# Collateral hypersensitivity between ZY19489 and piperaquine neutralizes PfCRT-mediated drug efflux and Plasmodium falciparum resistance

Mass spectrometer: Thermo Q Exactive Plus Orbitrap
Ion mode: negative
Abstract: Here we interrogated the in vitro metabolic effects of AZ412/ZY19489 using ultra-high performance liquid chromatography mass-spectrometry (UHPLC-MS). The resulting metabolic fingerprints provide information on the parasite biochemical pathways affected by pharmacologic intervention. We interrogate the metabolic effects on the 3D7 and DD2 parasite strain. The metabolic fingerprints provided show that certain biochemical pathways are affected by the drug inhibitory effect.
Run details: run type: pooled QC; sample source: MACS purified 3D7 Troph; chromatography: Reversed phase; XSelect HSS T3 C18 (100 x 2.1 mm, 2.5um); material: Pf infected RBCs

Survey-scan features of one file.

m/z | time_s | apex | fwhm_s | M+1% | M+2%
201.026 | 51 | 3.4e5 | 6 | 7 | 14
187.010 | 51 | 8.7e4 | 4 | - | -
283.029 | 54 | 6.9e4 | 17 | - | -
276.992 | 56 | 5.8e4 | 8 | - | -
209.005 | 56 | 4.5e5 | 23 | 6 | -
121.031 | 56 | 5.8e4 | 52 | - | -
291.008 | 58 | 4.3e5 | 22 | - | -
141.056 | 59 | 2.0e5 | 11 | - | -
141.000 | 63 | 1.1e5 | 12 | - | -
141.036 | 64 | 5.6e4 | 7 | - | -
455.015 | 66 | 1.7e5 | 20 | - | -
388.986 | 67 | 1.0e5 | 20 | - | -
309.212 | 67 | 7.2e4 | 70 | - | -
141.035 | 67 | 1.1e5 | 9 | - | -
634.995 | 67 | 7.3e4 | 14 | - | -
140.971 | 67 | 6.2e4 | 11 | - | -
251.052 | 68 | 1.2e5 | 20 | - | -
716.999 | 68 | 6.2e4 | 13 | - | -
238.994 | 68 | 5.2e5 | 17 | 8 | 9
141.015 | 68 | 3.1e5 | 8 | - | -
141.005 | 68 | 6.5e4 | 3 | - | -
537.018 | 69 | 1.4e5 | 20 | - | -
500.978 | 69 | 1.3e5 | 11 | 15 | -
552.992 | 69 | 8.1e4 | 17 | - | -
141.029 | 69 | 6.9e4 | 4 | - | -
145.098 | 69 | 5.7e4 | 9 | - | -
169.049 | 70 | 3.1e5 | 23 | - | -
582.982 | 70 | 1.5e5 | 10 | 16 | 17
619.022 | 70 | 1.0e5 | 17 | - | -
701.025 | 70 | 8.0e4 | 12 | - | -
470.989 | 70 | 7.6e4 | 19 | - | -
649.011 | 70 | 5.2e5 | 8 | 17 | 6
797.044 | 70 | 2.5e5 | 7 | 22 | -
127.997 | 70 | 1.6e5 | 9 | - | -
746.988 | 70 | 1.2e5 | 9 | 22 | -
333.055 | 70 | 9.4e4 | 18 | - | -
306.982 | 70 | 8.3e4 | 22 | - | -
210.000 | 70 | 6.1e4 | 11 | - | -
715.041 | 71 | 4.9e5 | 8 | 20 | 5
731.014 | 71 | 3.8e5 | 8 | 17 | -
373.012 | 71 | 3.0e5 | 21 | - | -
418.975 | 71 | 1.4e5 | 11 | - | -
664.985 | 71 | 1.3e5 | 9 | 19 | -
336.972 | 71 | 9.6e4 | 15 | - | -
415.059 | 71 | 6.0e4 | 14 | - | -
236.066 | 72 | 7.6e4 | 5 | - | -
337.112 | 72 | 7.0e4 | 5 | - | -
250.167 | 72 | 4.0e5 | 4 | 11 | -
222.135 | 72 | 5.3e4 | 5 | - | -
173.105 | 73 | 2.6e5 | 5 | 8 | -
255.108 | 73 | 1.3e5 | 5 | - | -
184.059 | 73 | 1.0e5 | 4 | - | -
154.063 | 74 | 1.3e5 | 5 | - | -
299.007 | 75 | 1.1e5 | 6 | - | -
381.010 | 76 | 5.5e4 | 5 | - | -
217.003 | 76 | 2.8e5 | 7 | 6 | -
155.002 | 77 | 1.2e5 | 7 | - | -
156.028 | 77 | 1.1e5 | 4 | - | -
295.053 | 77 | 5.4e4 | 2 | - | -
172.023 | 77 | 5.2e4 | 2 | - | -
213.050 | 78 | 2.5e5 | 3 | - | -
186.039 | 78 | 1.5e5 | 3 | - | -
227.066 | 79 | 2.7e5 | 3 | - | -
104.036 | 79 | 1.9e5 | 4 | - | -
113.036 | 79 | 6.0e4 | 5 | - | -
284.099 | 79 | 5.9e4 | 2 | - | -
401.099 | 79 | 5.2e4 | 3 | - | -
308.209 | 79 | 5.1e5 | 67 | - | -
405.144 | 79 | 1.7e5 | 3 | - | -
335.069 | 79 | 7.9e4 | 3 | - | -
391.128 | 79 | 7.9e4 | 2 | - | -
305.080 | 79 | 7.1e4 | 3 | - | -
364.117 | 79 | 6.2e4 | 2 | - | -
369.146 | 80 | 2.1e5 | 3 | 13 | -
248.187 | 80 | 1.6e5 | 71 | - | -
340.199 | 80 | 1.4e5 | 48 | - | -
513.147 | 80 | 5.4e4 | 7 | - | -
238.089 | 81 | 2.6e5 | 8 | - | -
238.092 | 81 | 2.1e5 | 7 | - | -
130.051 | 81 | 1.6e5 | 8 | - | -
119.035 | 81 | 1.5e5 | 4 | - | -
735.273 | 81 | 1.2e5 | 7 | 32 | -
88.040 | 81 | 6.1e4 | 10 | - | -
161.046 | 82 | 2.6e5 | 3 | - | -
713.291 | 82 | 2.4e5 | 6 | 32 | 11
237.085 | 82 | 2.1e5 | 7 | - | -
118.051 | 82 | 1.7e5 | 8 | - | -
237.053 | 82 | 9.4e4 | 5 | - | -
237.129 | 83 | 8.7e4 | 6 | - | -
325.126 | 83 | 1.9e5 | 8 | - | -
658.258 | 83 | 1.2e5 | 9 | - | -
327.142 | 83 | 1.1e5 | 6 | - | -
359.121 | 84 | 9.6e4 | 6 | - | -
113.025 | 85 | 3.0e5 | 8 | 6 | -
143.035 | 85 | 2.6e5 | 8 | - | -
119.035 | 85 | 2.4e5 | 7 | - | -
225.062 | 85 | 2.3e5 | 11 | - | -
101.025 | 85 | 2.2e5 | 10 | - | -
226.057 | 85 | 7.9e4 | 5 | - | -
149.046 | 85 | 7.5e4 | 9 | - | -
422.144 | 85 | 6.1e4 | 11 | - | -
89.024 | 85 | 4.7e5 | 7 | - | -
161.046 | 85 | 4.2e5 | 8 | 9 | -
227.078 | 85 | 1.7e5 | 7 | - | -
378.112 | 85 | 1.4e5 | 13 | 11 | -
131.035 | 85 | 1.1e5 | 8 | - | -
370.141 | 85 | 9.4e4 | 6 | - | -
320.076 | 85 | 9.1e4 | 13 | - | -
369.122 | 86 | 9.6e4 | 8 | - | -
217.049 | 86 | 6.3e4 | 10 | - | -
371.138 | 86 | 3.7e5 | 6 | 12 | -
237.098 | 86 | 1.0e5 | 4 | - | -
244.068 | 86 | 7.4e4 | 8 | - | -
322.092 | 86 | 5.4e4 | 10 | - | -
237.100 | 88 | 8.1e4 | 10 | - | -
151.061 | 89 | 2.2e5 | 5 | - | -
294.120 | 89 | 7.0e4 | 5 | - | -
281.106 | 89 | 5.2e4 | 4 | - | -
221.067 | 90 | 5.9e4 | 25 | - | -
223.083 | 91 | 4.9e5 | 5 | 9 | -
401.161 | 91 | 1.3e5 | 4 | 16 | -
373.166 | 91 | 8.4e4 | 4 | - | -
163.062 | 91 | 5.2e5 | 4 | 6 | -
420.159 | 91 | 2.5e5 | 13 | 11 | 5
209.067 | 91 | 1.0e5 | 5 | - | -
305.080 | 91 | 6.5e4 | 7 | - | -
225.099 | 92 | 1.1e5 | 6 | - | -
156.991 | 92 | 1.0e5 | 12 | - | -
165.077 | 92 | 6.7e4 | 6 | - | -
223.021 | 92 | 5.4e4 | 15 | - | -
130.944 | 92 | 5.1e4 | 7 | - | -
127.002 | 93 | 7.8e4 | 71 | - | -
168.043 | 95 | 4.4e5 | 17 | 4 | -
222.015 | 95 | 8.8e4 | 19 | - | -
324.084 | 97 | 7.6e4 | 15 | - | -
228.065 | 97 | 3.3e5 | 16 | - | -
323.079 | 100 | 1.5e5 | 15 | - | -
148.044 | 127 | 4.7e5 | 12 | - | -
149.047 | 129 | 5.9e4 | 22 | - | -
217.003 | 132 | 5.1e5 | 131 | - | -
415.185 | 139 | 6.8e4 | 6 | 19 | -
234.976 | 141 | 5.1e4 | 116 | - | -
300.128 | 156 | 7.1e4 | 103 | - | -
387.119 | 160 | 6.9e4 | 20 | 18 | -
132.013 | 161 | 7.0e4 | 4 | - | -
212.091 | 174 | 1.2e5 | 25 | - | -
226.076 | 174 | 9.3e4 | 25 | - | -
131.091 | 175 | 1.4e5 | 25 | 9 | -
198.075 | 175 | 6.0e4 | 26 | - | -
116.929 | 198 | 4.2e5 | 275 | - | -
202.988 | 209 | 1.4e5 | 114 | - | -
239.033 | 209 | 6.3e4 | 14 | - | -
214.034 | 217 | 5.8e4 | 11 | - | -
168.028 | 218 | 8.1e4 | 22 | - | -
228.049 | 221 | 1.5e5 | 21 | - | -
244.014 | 221 | 9.3e4 | 21 | - | -
331.047 | 223 | 1.2e5 | 14 | - | -
183.971 | 224 | 5.6e4 | 9 | - | -
128.036 | 224 | 3.1e5 | 12 | - | -
293.100 | 225 | 2.3e5 | 9 | 14 | -
102.056 | 225 | 2.2e5 | 12 | - | -
245.972 | 225 | 1.3e5 | 10 | - | -
337.064 | 225 | 5.5e4 | 17 | - | -
478.100 | 225 | 5.4e4 | 10 | - | -
146.050 | 229 | 9.0e4 | 10 | - | -
229.083 | 247 | 1.8e5 | 12 | 11 | -
137.041 | 255 | 5.1e5 | 14 | - | -
214.034 | 256 | 8.7e4 | 19 | - | -
287.050 | 257 | 6.3e4 | 9 | - | -
119.035 | 277 | 5.7e4 | 22 | - | -
141.056 | 277 | 2.5e5 | 370 | - | -
300.128 | 277 | 6.1e4 | 96 | - | -
241.012 | 325 | 7.0e4 | 14 | - | -
239.129 | 336 | 5.6e4 | 328 | - | -
158.939 | 388 | 7.9e4 | 95 | - | -
116.929 | 389 | 3.5e5 | 20 | - | -
165.075 | 392 | 1.7e5 | 8 | 5 | -
246.075 | 392 | 8.6e4 | 9 | 13 | -
260.060 | 392 | 6.3e4 | 8 | - | -
232.976 | 397 | 1.1e5 | 57 | - | -
425.082 | 399 | 3.5e5 | 10 | 13 | 8
179.056 | 399 | 8.6e4 | 7 | - | -
267.074 | 401 | 7.5e4 | 6 | 12 | -
135.030 | 403 | 1.7e5 | 5 | - | -
547.122 | 403 | 1.0e5 | 9 | 21 | -
467.036 | 420 | 6.8e4 | 7 | 14 | -
247.094 | 420 | 4.5e5 | 7 | 12 | -
245.044 | 422 | 1.1e5 | 7 | 9 | -
206.086 | 424 | 6.5e4 | 5 | - | -
383.115 | 427 | 1.2e5 | 6 | 15 | -
211.002 | 430 | 3.7e5 | 7 | 6 | -
223.021 | 430 | 6.0e4 | 32 | - | -
202.988 | 430 | 1.8e5 | 173 | 6 | -
249.979 | 430 | 1.7e5 | 73 | 7 | 16
127.002 | 430 | 8.8e4 | 41 | - | -
263.994 | 430 | 5.1e4 | 21 | - | -
89.024 | 431 | 2.7e5 | 78 | - | -
291.989 | 431 | 1.2e5 | 35 | - | -
264.161 | 431 | 8.1e4 | 6 | 15 | -
151.023 | 431 | 7.4e4 | 20 | - | -
